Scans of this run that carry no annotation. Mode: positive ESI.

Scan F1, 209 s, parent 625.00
++++ (over 50%) | 394.2313
+++ (20 to 50%) | 184.0741,506.3316
++ (5 to 20%) | 114.0921,120.0804,121.0894,395.2344,471.3545,479.2832,611.1611

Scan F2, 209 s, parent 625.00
++++ (over 50%) | 394.2315
+++ (20 to 50%) | 184.0737
++ (5 to 20%) | 114.0916,121.0892,177.0942,395.2346,471.3543,479.2841,506.3313,611.1616

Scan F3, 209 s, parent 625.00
++++ (over 50%) | 394.2311
+++ (20 to 50%) | 184.0735
++ (5 to 20%) | 114.0918,121.0891,266.1840,395.2343,471.3541,479.2837,506.3312,611.1600

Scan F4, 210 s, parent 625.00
++++ (over 50%) | 394.2314
+++ (20 to 50%) | 395.2345
++ (5 to 20%) | 114.0917,177.0946,184.0738,227.1757,266.1840,471.3540,479.2834,506.3315

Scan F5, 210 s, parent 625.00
++++ (over 50%) | 394.2313
++ (5 to 20%) | 114.0916,177.0946,184.0736,227.1755,266.1839,395.2345,471.3542,479.2841,506.3312

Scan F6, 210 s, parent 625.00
++++ (over 50%) | 394.2312
++ (5 to 20%) | 114.0917,177.0945,184.0737,227.1761,266.1836,395.2342,471.3542,479.2841,506.3311

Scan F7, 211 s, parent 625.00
++++ (over 50%) | 394.2318
++ (5 to 20%) | 114.0917,177.0950,184.0747,395.2349,407.2623,417.1738,471.3549,479.2838,506.3320

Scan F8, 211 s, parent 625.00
++++ (over 50%) | 394.2315
+++ (20 to 50%) | 506.3315
++ (5 to 20%) | 114.0918,120.0805,177.0952,184.0739,395.2342,407.2623,417.1738,471.3542

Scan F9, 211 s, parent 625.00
++++ (over 50%) | 394.2313
+++ (20 to 50%) | 506.3311
++ (5 to 20%) | 114.0917,120.0807,156.0772,177.0950,184.0739,395.2342,417.1733,471.3538

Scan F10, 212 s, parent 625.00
++++ (over 50%) | 394.2316
+++ (20 to 50%) | 417.1732,506.3311
++ (5 to 20%) | 112.1125,114.0918,120.0798,177.0955,184.0742,395.2342,471.3545

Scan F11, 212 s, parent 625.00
++++ (over 50%) | 394.2314
+++ (20 to 50%) | 471.3543,506.3315
++ (5 to 20%) | 112.1125,114.0916,156.0768,162.0408,177.0938,395.2343,417.1732

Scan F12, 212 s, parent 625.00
++++ (over 50%) | 394.2314
+++ (20 to 50%) | 395.2344,471.3544,506.3312
++ (5 to 20%) | 114.0916,156.0771,162.0409,177.0950,417.1737,472.3576

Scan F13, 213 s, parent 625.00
++++ (over 50%) | 394.2315
+++ (20 to 50%) | 395.2346
++ (5 to 20%) | 114.0918,156.0770,177.0944,372.2498,471.3546,506.3316
+ (up to 5%) | 120.0807,407.1894

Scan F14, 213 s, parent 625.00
++++ (over 50%) | 394.2314
+++ (20 to 50%) | 395.2344
++ (5 to 20%) | 114.0917,372.2492,471.3543,506.3317
+ (up to 5%) | 156.0766,184.0742,407.1897,410.2025

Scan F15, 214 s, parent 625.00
++++ (over 50%) | 394.2315
++ (5 to 20%) | 114.0917,184.0738,372.2499,393.2085,395.2348,407.1885,471.3547,506.3316
+ (up to 5%) | 472.3582

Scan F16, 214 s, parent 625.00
++++ (over 50%) | 394.2314
+++ (20 to 50%) | 506.3318
++ (5 to 20%) | 114.0919,156.0773,184.0739,393.2089,395.2346,407.1894,471.3542,507.3338

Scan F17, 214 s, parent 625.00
++++ (over 50%) | 394.2307
+++ (20 to 50%) | 393.2093,506.3312
++ (5 to 20%) | 114.0916,156.0774,184.0738,395.2341,407.1887,471.3542,507.3340

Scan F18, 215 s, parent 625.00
++++ (over 50%) | 393.2096,394.2302
+++ (20 to 50%) | 506.3313
++ (5 to 20%) | 114.0916,184.0740,245.1378,395.2329,407.1887,471.3542,507.3346

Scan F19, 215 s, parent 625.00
++++ (over 50%) | 393.2097,394.2296,506.3317
+++ (20 to 50%) | 471.3544
++ (5 to 20%) | 114.0921,156.0768,184.0738,395.2330,407.1891,507.3345

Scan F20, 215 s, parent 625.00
++++ (over 50%) | 393.2090,394.2292,506.3311
+++ (20 to 50%) | 471.3536
++ (5 to 20%) | 114.0918,184.0736,228.1596,395.2320,407.1881,507.3341

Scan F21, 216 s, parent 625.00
++++ (over 50%) | 393.2095,394.2295,506.3315
+++ (20 to 50%) | 471.3543
++ (5 to 20%) | 114.0917,184.0738,228.1601,395.2329,407.1892,507.3348

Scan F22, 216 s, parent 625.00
++++ (over 50%) | 393.2094,394.2291,506.3312
+++ (20 to 50%) | 471.3542
++ (5 to 20%) | 114.0916,156.0770,184.0739,228.1601,395.2322,507.3345

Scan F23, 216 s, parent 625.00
++++ (over 50%) | 393.2095,394.2282,506.3314
++ (5 to 20%) | 104.1074,156.0773,184.0737,395.2312,428.2044,471.3546,507.3347

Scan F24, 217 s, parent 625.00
++++ (over 50%) | 393.2094,394.2266
+++ (20 to 50%) | 506.3310
++ (5 to 20%) | 104.1072,156.0772,184.0738,395.2299,407.1887,471.3538,507.3337

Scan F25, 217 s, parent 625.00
++++ (over 50%) | 393.2095,506.3315
+++ (20 to 50%) | 394.2251
++ (5 to 20%) | 104.1072,156.0770,184.0739,395.2289,407.1884,471.3543,507.3348

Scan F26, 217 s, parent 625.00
++++ (over 50%) | 393.2095,394.2258,506.3313
++ (5 to 20%) | 104.1074,156.0771,184.0738,395.2292,407.1888,471.3545,507.3344

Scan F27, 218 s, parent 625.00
++++ (over 50%) | 393.2094,394.2278
+++ (20 to 50%) | 184.0736,506.3315
++ (5 to 20%) | 104.1074,395.2313,407.1891,428.2043,471.3542,507.3342

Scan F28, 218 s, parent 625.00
++++ (over 50%) | 393.2094,394.2278
+++ (20 to 50%) | 184.0737,506.3311
++ (5 to 20%) | 104.1073,210.1493,395.2309,407.1888,410.1955,428.2044

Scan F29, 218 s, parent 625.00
++++ (over 50%) | 393.2085,394.2281
+++ (20 to 50%) | 184.0737
++ (5 to 20%) | 104.1074,395.2324,407.1886,409.1833,410.1948,428.2044,506.3314

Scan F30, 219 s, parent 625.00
++++ (over 50%) | 393.2091
+++ (20 to 50%) | 184.0737,394.2242
++ (5 to 20%) | 104.1074,395.2264,407.1888,409.1832,428.2048,506.3310
+ (up to 5%) | 410.1933

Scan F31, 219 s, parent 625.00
++++ (over 50%) | 393.2094
+++ (20 to 50%) | 394.2212
++ (5 to 20%) | 184.0739,407.1895,471.3543,506.3311
+ (up to 5%) | 104.1074,395.2233,409.1833,428.2048

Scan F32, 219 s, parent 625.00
++++ (over 50%) | 393.2093
+++ (20 to 50%) | 394.2180
++ (5 to 20%) | 104.1073,156.0771,184.0735,407.1877,409.1829,471.3539,506.3303
+ (up to 5%) | 110.0710

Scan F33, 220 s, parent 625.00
++++ (over 50%) | 393.2091
+++ (20 to 50%) | 394.2175,506.3311
++ (5 to 20%) | 110.0711,156.0773,184.0737,409.1836,471.3539,493.2997,507.3338

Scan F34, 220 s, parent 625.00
++++ (over 50%) | 156.0773,393.2078,506.3311
+++ (20 to 50%) | 110.0714,394.2170,471.3533,493.2995,507.3334
++ (5 to 20%) | 184.0736,376.1626

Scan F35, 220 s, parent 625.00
++++ (over 50%) | 156.0771,506.3309
+++ (20 to 50%) | 110.0712,376.1620,393.2049,493.2994,507.3341
++ (5 to 20%) | 135.0804,177.0943,184.0740

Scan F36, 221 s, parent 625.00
++++ (over 50%) | 156.0773,506.3309
+++ (20 to 50%) | 110.0714,376.1620,393.2000,493.2992,507.3340
++ (5 to 20%) | 177.0944,184.0741,523.3099

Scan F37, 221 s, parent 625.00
++++ (over 50%) | 156.0772,506.3311
+++ (20 to 50%) | 110.0715,376.1621,493.2996,507.3340
++ (5 to 20%) | 120.0807,177.0957,393.1992,523.3094

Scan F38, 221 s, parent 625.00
++++ (over 50%) | 506.3307
+++ (20 to 50%) | 110.0715,156.0772,493.2993,507.3340
++ (5 to 20%) | 301.1253,376.1615,393.1999,494.3015,523.3084

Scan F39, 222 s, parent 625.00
++++ (over 50%) | 506.3310
+++ (20 to 50%) | 156.0770,507.3340
++ (5 to 20%) | 110.0712,301.1255,376.1614,393.2007,484.3488,493.2994
+ (up to 5%) | 523.3098

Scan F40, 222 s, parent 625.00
++++ (over 50%) | 506.3311
+++ (20 to 50%) | 507.3343
++ (5 to 20%) | 110.0713,156.0770,301.1262,376.1617,484.3485,493.2993
+ (up to 5%) | 120.0809,522.3022

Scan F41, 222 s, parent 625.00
++++ (over 50%) | 506.3306
+++ (20 to 50%) | 507.3334
++ (5 to 20%) | 110.0711,156.0771,177.0942,417.1738,421.2786,484.3489,493.2993,505.2996

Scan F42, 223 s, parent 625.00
++++ (over 50%) | 506.3305
+++ (20 to 50%) | 493.2999,505.2992,507.3335
++ (5 to 20%) | 110.0708,120.0804,149.0238,156.0770,303.1418,421.2782

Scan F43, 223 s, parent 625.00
++++ (over 50%) | 506.3299
+++ (20 to 50%) | 156.0774,493.3000,505.2997,507.3334
++ (5 to 20%) | 120.0807,143.0614,149.0242,229.0732,421.2789

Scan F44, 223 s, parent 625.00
++++ (over 50%) | 493.2993,506.3297
+++ (20 to 50%) | 143.0618,156.0771,229.0729,505.2990,507.3326
++ (5 to 20%) | 110.0708,120.0808,184.0740

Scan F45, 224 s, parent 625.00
++++ (over 50%) | 506.3307
+++ (20 to 50%) | 156.0773,493.2994,507.3333
++ (5 to 20%) | 110.0705,143.0621,184.0737,229.0729,505.2990,549.2092

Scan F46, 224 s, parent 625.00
++++ (over 50%) | 506.3309
+++ (20 to 50%) | 507.3340
++ (5 to 20%) | 110.0710,156.0772,184.0738,229.0731,493.2992,505.2996,549.2089,601.4039

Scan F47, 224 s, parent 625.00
++++ (over 50%) | 506.3308
+++ (20 to 50%) | 507.3338
++ (5 to 20%) | 110.0705,156.0773,177.0937,184.0733,493.2989,505.2998,549.2095,601.4036

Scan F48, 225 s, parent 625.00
++++ (over 50%) | 506.3306
+++ (20 to 50%) | 156.0772,507.3328
++ (5 to 20%) | 110.0697,177.0953,184.0736,421.2775,493.3001,505.2992,601.4028

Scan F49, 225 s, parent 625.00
++++ (over 50%) | 506.3300
+++ (20 to 50%) | 110.0699,156.0768,177.0942,184.0741,421.2783,493.2991,505.2989,507.3328
++ (5 to 20%) | 120.0808

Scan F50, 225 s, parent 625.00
++++ (over 50%) | 156.0770,184.0738,421.2780,493.2991,505.2996,506.3287
+++ (20 to 50%) | 104.1074,177.0939,477.2297,484.2314

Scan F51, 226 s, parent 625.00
++++ (over 50%) | 156.0773,184.0736,484.2307,493.2995
+++ (20 to 50%) | 104.1071,110.0707,177.0954,376.1621,449.1079,523.3101

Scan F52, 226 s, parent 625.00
++++ (over 50%) | 156.0768,184.0735,484.2310
+++ (20 to 50%) | 104.1075,110.0700,177.0957,376.1613,449.1075,493.2993,523.3108

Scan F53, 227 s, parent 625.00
++++ (over 50%) | 184.0736,484.2303
+++ (20 to 50%) | 104.1075,110.0706,156.0774,287.0555,376.1610,449.1088,493.2989,523.3087

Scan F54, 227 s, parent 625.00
++++ (over 50%) | 156.0772,184.0737,484.2308,493.2995
+++ (20 to 50%) | 104.1072,376.1624,437.2355,449.1086,451.2155,523.3085

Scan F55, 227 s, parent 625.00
++++ (over 50%) | 156.0770,437.2358,493.2998
+++ (20 to 50%) | 110.0710,184.0738,287.0554,376.1616,449.1082,451.2151,494.3029

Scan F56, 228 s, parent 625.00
++++ (over 50%) | 156.0771,437.2355
+++ (20 to 50%) | 110.0712,287.0553,376.1617,438.2396,449.1078,451.2156,493.2992
++ (5 to 20%) | 184.0736

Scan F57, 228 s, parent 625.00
++++ (over 50%) | 437.2355
+++ (20 to 50%) | 156.0772,376.1615,449.1077,493.2996
++ (5 to 20%) | 110.0715,287.0553,438.2397,451.2154,505.2988

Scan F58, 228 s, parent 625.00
++++ (over 50%) | 437.2355
+++ (20 to 50%) | 156.0771,449.1083
++ (5 to 20%) | 110.0707,287.0555,376.1619,438.2392,451.2141,493.2995,505.2983

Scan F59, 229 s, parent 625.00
++++ (over 50%) | 437.2358
++ (5 to 20%) | 156.0772,287.0557,376.1623,438.2395,449.1082,451.2151,493.2993,497.1267,505.2999

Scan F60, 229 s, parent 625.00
++++ (over 50%) | 437.2361
++ (5 to 20%) | 156.0772,438.2397,449.1082,451.2154,453.2113,493.2998,497.1271,505.2992,584.4391

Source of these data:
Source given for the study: cover crops
Preparation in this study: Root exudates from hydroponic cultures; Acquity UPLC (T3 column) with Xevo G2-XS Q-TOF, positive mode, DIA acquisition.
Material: root exudate
Method: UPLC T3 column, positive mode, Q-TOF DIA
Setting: hydroponic
Dataset: CoverCrop RootExudates LCMS/MS DIA
Accession: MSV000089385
